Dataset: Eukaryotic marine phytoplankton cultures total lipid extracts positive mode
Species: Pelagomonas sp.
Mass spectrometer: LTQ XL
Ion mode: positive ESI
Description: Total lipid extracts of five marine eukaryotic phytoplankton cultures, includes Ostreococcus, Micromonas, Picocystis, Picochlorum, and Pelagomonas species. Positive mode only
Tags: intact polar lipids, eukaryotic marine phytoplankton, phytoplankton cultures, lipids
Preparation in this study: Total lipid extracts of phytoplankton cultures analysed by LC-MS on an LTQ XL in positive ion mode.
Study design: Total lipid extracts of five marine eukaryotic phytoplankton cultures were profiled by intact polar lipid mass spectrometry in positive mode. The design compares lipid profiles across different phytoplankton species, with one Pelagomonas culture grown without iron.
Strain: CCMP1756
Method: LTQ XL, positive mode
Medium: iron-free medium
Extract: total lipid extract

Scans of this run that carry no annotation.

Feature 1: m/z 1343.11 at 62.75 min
663.454	315
733.115	269
1177.563	378
1186.647	295
1204.369	308
1206.280	347
1235.707	293
1258.937	661
1275.408	326
1282.448	603
1283.805	362
1296.984	435
1298.117	398
1299.371	375
1301.729	300
1313.200	292
1315.424	481
1319.947	999
1323.660	681
1324.766	363
1326.133	588
1330.460	384

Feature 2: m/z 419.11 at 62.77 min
127.091	281
148.947	850
166.986	105
274.782	999
281.902	64
282.817	159
292.992	423
300.767	55
301.821	34
302.825	60
334.895	44
349.673	49
350.884	148
357.972	49
358.953	53
360.093	31
360.858	81
383.175	48
401.147	52

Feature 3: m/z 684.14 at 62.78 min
221.110	30
267.040	58
281.099	32
324.988	53
341.053	539
342.058	111
355.159	232
356.172	55
429.036	999
430.097	274
444.965	36
546.700	69
548.709	51
566.659	51
568.751	45
614.758	45
616.741	39
624.788	36
626.722	31
665.344	170
666.476	168

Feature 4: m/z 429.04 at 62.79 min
341.042	999
342.106	186
358.640	138

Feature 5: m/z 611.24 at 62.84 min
221.101	46
266.972	115
281.049	59
355.047	999
356.040	296
357.077	97
371.030	50
542.787	31

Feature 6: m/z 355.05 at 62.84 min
266.998	999
268.015	175
284.884	148
285.967	30
339.103	33

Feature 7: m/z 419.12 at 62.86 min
126.846	404
148.965	940
167.006	52
222.891	49
224.842	34
274.103	156
274.850	999
281.920	57
282.820	207
288.909	31
293.058	523
300.855	44
302.823	69
332.801	71
334.937	52
349.917	36
350.855	140
357.952	54
358.888	110
359.924	39
360.900	107
401.161	42

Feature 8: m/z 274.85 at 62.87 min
84.836	37
90.806	34
127.068	857
149.130	999
206.238	127

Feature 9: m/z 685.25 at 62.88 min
221.139	33
267.021	48
325.098	39
341.054	452
342.035	126
343.064	73
355.074	190
356.109	63
358.750	50
429.049	999
430.061	330
431.013	164
548.735	41

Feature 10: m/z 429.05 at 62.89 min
341.036	999
342.146	226
358.644	110

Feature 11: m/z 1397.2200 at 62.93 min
1186.712	272
1260.155	328
1266.345	284
1270.952	220
1279.537	220
1304.742	199
1322.247	210
1324.527	632
1330.815	509
1334.490	468
1348.207	249
1360.948	673
1361.727	330
1366.111	337
1367.270	399
1370.712	305
1372.169	999
1377.018	469
1378.330	183
1379.111	554
1379.843	197
1395.484	227

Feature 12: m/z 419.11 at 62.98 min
126.925	441
148.915	954
166.936	71
274.207	128
274.885	999
282.052	62
282.867	219
291.884	31
293.021	443
300.803	63
302.883	61
332.849	65
334.881	39
349.874	31
350.843	158
351.797	58
358.876	88
359.970	52
360.823	117
372.871	39
400.127	45
401.049	65

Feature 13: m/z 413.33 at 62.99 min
170.905	86
188.960	101
216.912	44
294.791	36
301.125	999
302.119	160
328.887	37
344.889	118
352.868	72
354.865	86
395.145	33

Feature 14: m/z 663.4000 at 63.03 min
495.213	44
551.258	428
552.309	114
607.320	999
608.312	227

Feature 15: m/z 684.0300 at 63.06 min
267.000	52
325.015	42
341.011	492
342.036	65
355.060	186
356.122	34
358.695	61
429.037	999
430.046	154
546.688	77
548.736	46
556.750	43
566.762	53
568.718	44
614.677	47
616.779	30
624.667	36
636.774	36
664.784	61
665.492	219
666.433	164

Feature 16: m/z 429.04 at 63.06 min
341.019	999
342.023	124
358.764	107

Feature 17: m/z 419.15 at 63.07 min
127.041	439
149.023	999
166.902	76
274.997	904
282.052	83
282.882	227
291.851	32
293.088	539
300.974	62
302.956	57
332.917	70
334.873	50
350.813	168
357.976	41
359.021	98
360.861	118
373.244	33
400.149	32
401.119	67

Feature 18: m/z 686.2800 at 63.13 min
267.058	78
341.039	393
342.037	335
343.042	235
355.140	194
356.155	147
357.170	93
359.756	54
429.047	732
430.040	999
431.059	653
432.000	143
548.760	92
550.715	80
568.631	126
570.767	53
616.769	70
618.665	67
626.660	108
628.664	60
666.882	56
668.810	55

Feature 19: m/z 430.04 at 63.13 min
341.032	999
341.989	999
342.999	526
358.667	132
360.691	71

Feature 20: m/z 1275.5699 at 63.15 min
1001.954	122
1018.679	191
1044.563	110
1051.882	174
1061.568	160
1137.327	136
1138.459	285
1140.361	124
1160.221	115
1162.899	223
1173.437	263
1200.462	325
1228.509	112
1229.446	183
1237.502	168
1239.623	596
1240.484	249
1241.952	534
1247.951	999
1248.992	203
1257.745	152
1261.892	167

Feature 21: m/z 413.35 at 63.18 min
170.990	95
189.045	96
216.906	34
218.892	36
277.006	33
294.861	34
301.145	999
302.211	124
328.809	43
344.927	143
352.814	95
354.885	73

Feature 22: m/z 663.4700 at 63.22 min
495.293	46
526.814	48
544.675	33
546.822	36
551.277	427
552.396	136
594.700	35
604.795	36
607.331	999
608.344	272

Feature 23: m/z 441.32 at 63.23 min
170.956	105
246.966	74
258.835	146
304.909	114
315.091	999
316.252	125
322.844	183
324.939	126
326.897	163
354.924	150
356.850	81
372.842	402
379.948	111
380.981	191
382.378	154
383.029	311
384.147	368
385.127	178
394.929	79
404.917	92
423.116	367
424.256	99

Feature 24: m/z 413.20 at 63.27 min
171.028	99
189.043	92
216.942	43
218.966	62
276.923	39
296.830	41
301.166	999
302.179	156
326.904	33
328.896	36
344.132	30
344.813	139
352.850	103
353.872	41
354.932	79
376.929	33
395.184	37

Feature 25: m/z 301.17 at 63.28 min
170.982	811
171.974	121
188.944	999
189.968	119

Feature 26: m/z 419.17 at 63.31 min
126.946	476
148.969	930
167.009	46
224.963	56
274.233	336
275.039	999
281.883	47
282.920	277
283.831	40
293.111	525
300.950	68
302.903	76
334.865	45
349.905	56
350.871	172
351.915	50
358.242	50
358.961	83
360.717	208
373.014	53
400.274	55
401.207	89

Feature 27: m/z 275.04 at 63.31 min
85.082	139
126.935	468
149.039	999
173.173	34
207.020	41

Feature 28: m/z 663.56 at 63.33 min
495.313	41
526.604	36
546.796	36
551.296	395
552.279	179
594.735	33
607.343	999
608.440	372

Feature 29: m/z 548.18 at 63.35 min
305.124	597
323.030	123
352.929	102
410.792	515
411.824	151
412.807	233
420.831	151
426.832	140
428.746	110
430.798	192
432.797	211
434.923	146
462.956	112
475.139	999
478.817	194
480.818	252
488.855	213
490.714	208
510.816	111
529.079	132
530.474	174
531.242	117

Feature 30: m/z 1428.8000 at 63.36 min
430.118	197
432.009	112
512.867	275
943.754	182
1036.925	112
1127.039	364
1176.488	285
1201.719	380
1231.374	275
1244.675	157
1254.315	199
1266.781	160
1285.366	141
1341.169	999
1350.880	186
1359.021	229
1366.503	747
1369.077	383
1385.297	478
1390.818	201
1392.219	202
1411.432	455
